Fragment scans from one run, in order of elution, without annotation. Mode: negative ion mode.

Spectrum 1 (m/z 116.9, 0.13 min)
<m_z>100.9</m_z>
<ab>100</ab>

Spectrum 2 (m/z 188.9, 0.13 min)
<m_z>126.9</m_z>
<ab>100</ab>

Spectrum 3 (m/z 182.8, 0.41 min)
<m_z>182.8</m_z>
<ab>100</ab>

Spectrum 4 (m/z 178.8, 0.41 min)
<m_z>178.8</m_z>
<ab>100</ab>

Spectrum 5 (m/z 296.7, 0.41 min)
<m_z>149.0 296.7</m_z>
<ab>100 91</ab>

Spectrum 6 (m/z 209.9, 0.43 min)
<m_z>111.0 127.0 132.0 164.0 165.0 209.9</m_z>
<ab>5 15 5 74 16 100</ab>

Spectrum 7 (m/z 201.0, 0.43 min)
<m_z>113.0 118.9 157.0</m_z>
<ab>58 28 100</ab>

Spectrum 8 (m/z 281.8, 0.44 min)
<m_z>119.0 157.0 170.4 180.8 182.8 201.0</m_z>
<ab>6 30 5 43 7 100</ab>

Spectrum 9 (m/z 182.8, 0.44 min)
<m_z>182.8</m_z>
<ab>100</ab>

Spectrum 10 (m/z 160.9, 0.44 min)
<m_z>160.8</m_z>
<ab>100</ab>

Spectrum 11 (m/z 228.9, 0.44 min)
<m_z>228.9</m_z>
<ab>100</ab>

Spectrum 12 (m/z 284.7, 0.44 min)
<m_z>157.0 157.0 158.0 159.0 175.0 180.8 182.8 201.0 202.0 203.0 203.0</m_z>
<ab>6 19 11 9 5 38 100 15 39 10 35</ab>

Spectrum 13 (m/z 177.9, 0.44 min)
<m_z>160.8</m_z>
<ab>100</ab>

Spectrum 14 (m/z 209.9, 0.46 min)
<m_z>132.4 132.6 162.8 164.0 164.5 165.0 165.0 165.1 181.0 189.4 209.9 210.0</m_z>
<ab>21 16 27 96 17 28 26 20 22 23 26 100</ab>

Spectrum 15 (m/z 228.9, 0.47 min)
<m_z>182.9 228.9</m_z>
<ab>22 100</ab>

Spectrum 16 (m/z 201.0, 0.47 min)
<m_z>157.0</m_z>
<ab>100</ab>

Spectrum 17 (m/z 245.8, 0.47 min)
<m_z>162.9 163.9 173.0 245.8</m_z>
<ab>88 99 39 100</ab>

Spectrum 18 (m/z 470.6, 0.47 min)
<m_z>126.9 140.9 141.0 144.0 162.9 163.9 165.9 180.8 182.7 182.8 184.8 220.8 222.9 223.9 224.9 226.9 228.8 230.8 261.8 263.8 264.7 265.7 267.8 274.9 284.7 286.7 307.0 322.7</m_z>
<ab>7 4 35 5 5 45 11 40 5 100 25 4 6 6 4 5 4 8 4 4 10 5 6 6 8 6 4 5</ab>

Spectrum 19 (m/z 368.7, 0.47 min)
<m_z>126.9 163.9 165.9 180.8 182.8 184.8 203.0 220.8 225.9 225.9 230.8 232.8 263.8 264.7 264.8 324.7</m_z>
<ab>27 84 20 16 100 60 7 11 7 24 37 13 7 7 7 12</ab>

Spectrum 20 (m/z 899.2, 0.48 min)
<m_z>114.1 147.0 163.9 165.9 165.9 180.8 182.8 184.8 388.6 475.6 488.6 490.5 492.5 714.4 765.6</m_z>
<ab>21 47 64 19 24 34 100 30 23 25 44 48 34 20 18</ab>

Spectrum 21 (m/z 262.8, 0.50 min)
<m_z>126.9 218.8 220.8</m_z>
<ab>100 51 7</ab>

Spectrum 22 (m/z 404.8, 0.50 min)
<m_z>102.1 126.9 149.9 150.0 163.9 165.9 170.8 172.8 174.8 180.8 182.8 184.8 200.8 216.8 218.8 220.8 224.8 259.1 278.8 280.8 308.8 309.8 310.8 311.8 312.8 312.8 404.8</m_z>
<ab>4 30 4 5 21 17 5 21 6 8 20 18 4 13 24 4 4 4 5 9 18 6 74 4 5 13 100</ab>

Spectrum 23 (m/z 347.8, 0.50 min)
<m_z>102.0 126.9 142.9 144.9 145.9 163.9 165.9 166.9 174.8 180.8 182.8 184.8 206.0 208.9 211.9 216.8 218.8 220.8 222.8 224.8 230.8 239.8 242.8 264.8 266.8</m_z>
<ab>8 90 26 14 7 14 5 7 13 22 100 24 6 12 39 6 30 82 8 7 15 10 5 6 14</ab>

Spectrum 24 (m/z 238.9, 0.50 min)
<m_z>126.9 180.8 238.9</m_z>
<ab>100 45 34</ab>

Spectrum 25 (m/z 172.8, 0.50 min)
<m_z>128.9 130.0 130.1 172.8</m_z>
<ab>100 2 3 61</ab>

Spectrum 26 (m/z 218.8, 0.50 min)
<m_z>126.9 172.8 174.8</m_z>
<ab>37 4 100</ab>

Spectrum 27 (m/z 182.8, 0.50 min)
<m_z>109.3 182.8</m_z>
<ab>7 100</ab>

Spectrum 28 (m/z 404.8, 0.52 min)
<m_z>126.9 126.9 151.0 159.0 163.9 165.9 172.8 174.8 180.8 182.8 184.8 202.0 218.8 220.8 241.0 261.8 262.8 266.7 278.8 280.8 280.9 308.8 310.8 311.8 312.8 312.8 402.8 404.8</m_z>
<ab>34 6 3 5 7 8 6 4 8 13 3 3 17 5 3 3 6 6 3 13 3 23 35 4 4 7 5 100</ab>

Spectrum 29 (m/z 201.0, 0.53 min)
<m_z>113.0 157.0 158.0</m_z>
<ab>53 100 50</ab>

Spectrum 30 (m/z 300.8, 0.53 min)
<m_z>120.9 126.0 126.9 159.0 162.9 163.9 165.9 170.8 172.8 173.9 174.8 174.9 175.0 182.8 184.8 201.0 216.8 217.0 218.8 219.0</m_z>
<ab>6 7 37 6 22 30 22 8 57 14 100 10 7 16 13 7 18 7 24 6</ab>

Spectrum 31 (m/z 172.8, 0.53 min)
<m_z>128.9 129.2 129.7 172.8</m_z>
<ab>73 3 3 100</ab>

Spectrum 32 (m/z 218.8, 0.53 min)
<m_z>126.9 172.8 174.8 218.8</m_z>
<ab>36 2 100 2</ab>

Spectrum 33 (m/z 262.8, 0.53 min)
<m_z>126.9 218.8 220.8</m_z>
<ab>100 50 7</ab>

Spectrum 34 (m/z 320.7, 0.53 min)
<m_z>126.9 162.1 172.8 174.8 175.0 182.6 182.8 184.8 216.8 216.8 218.8 218.8 228.8 236.9 248.0 276.7</m_z>
<ab>16 4 18 27 6 4 100 49 5 9 4 8 5 5 4 9</ab>

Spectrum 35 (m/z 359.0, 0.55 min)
<m_z>126.9 157.0 172.8 173.0 174.8 175.0 194.9 196.9 201.0 202.8 217.0 244.8 256.8 258.8 358.7</m_z>
<ab>28 9 33 17 11 18 7 9 39 7 100 10 11 17 10</ab>

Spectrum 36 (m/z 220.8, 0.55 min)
<m_z>126.9 174.8 218.8</m_z>
<ab>43 100 3</ab>

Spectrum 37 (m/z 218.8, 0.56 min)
<m_z>126.9 172.8 174.8</m_z>
<ab>43 3 100</ab>

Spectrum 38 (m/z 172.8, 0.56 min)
<m_z>126.9 126.9 128.9 130.9 170.8 172.8</m_z>
<ab>79 17 100 14 33 79</ab>

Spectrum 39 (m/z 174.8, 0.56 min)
<m_z>103.0 126.9 128.9 130.9 133.0 172.8 174.8</m_z>
<ab>8 12 100 15 12 89 38</ab>

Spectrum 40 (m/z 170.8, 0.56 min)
<m_z>126.9 170.8</m_z>
<ab>100 29</ab>

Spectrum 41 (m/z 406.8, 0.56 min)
<m_z>126.9 159.0 160.0 161.0 182.8 184.8 218.8 220.8 241.9 265.1 269.1 282.8 312.8 324.9 406.8</m_z>
<ab>29 21 26 24 83 32 40 98 35 24 21 23 54 22 100</ab>

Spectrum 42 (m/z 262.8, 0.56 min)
<m_z>126.9 218.8 220.8</m_z>
<ab>100 49 7</ab>

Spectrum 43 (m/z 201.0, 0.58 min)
<m_z>113.0 157.0 157.0 158.0 159.0</m_z>
<ab>25 25 100 25 16</ab>

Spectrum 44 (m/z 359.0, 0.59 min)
<m_z>126.9 170.8 172.8 173.0 175.0 194.9 201.0 217.0 218.0 358.7 358.7</m_z>
<ab>7 7 22 17 13 14 42 100 9 8 7</ab>

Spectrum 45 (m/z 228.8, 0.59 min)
<m_z>126.9 228.8</m_z>
<ab>100 15</ab>

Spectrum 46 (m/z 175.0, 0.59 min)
<m_z>115.0 130.9 174.8 174.8</m_z>
<ab>100 97 67 74</ab>

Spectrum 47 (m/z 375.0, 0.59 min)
<m_z>126.9 172.8 175.0 177.9 179.9 182.8 217.0 218.0 236.9 238.9 258.8</m_z>
<ab>16 9 19 6 5 8 100 6 8 14 7</ab>

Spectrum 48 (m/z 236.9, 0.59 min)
<m_z>177.0 178.0</m_z>
<ab>78 100</ab>

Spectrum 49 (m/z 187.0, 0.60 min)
<m_z>143.0 160.0</m_z>
<ab>100 46</ab>

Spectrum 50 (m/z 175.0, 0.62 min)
<m_z>126.9 130.9</m_z>
<ab>68 100</ab>

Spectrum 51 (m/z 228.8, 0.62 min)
<m_z>126.9 228.8</m_z>
<ab>100 15</ab>

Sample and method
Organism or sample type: Asparagopsis taxiformis
MS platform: Bruker timsTOF
Preparation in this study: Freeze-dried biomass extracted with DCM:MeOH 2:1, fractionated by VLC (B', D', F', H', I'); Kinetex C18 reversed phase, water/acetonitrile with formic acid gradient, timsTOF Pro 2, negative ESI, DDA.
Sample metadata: material: gametophyte thalli; time: Fall; sampling year: 2022; month: 10; fractiontype: H'
Data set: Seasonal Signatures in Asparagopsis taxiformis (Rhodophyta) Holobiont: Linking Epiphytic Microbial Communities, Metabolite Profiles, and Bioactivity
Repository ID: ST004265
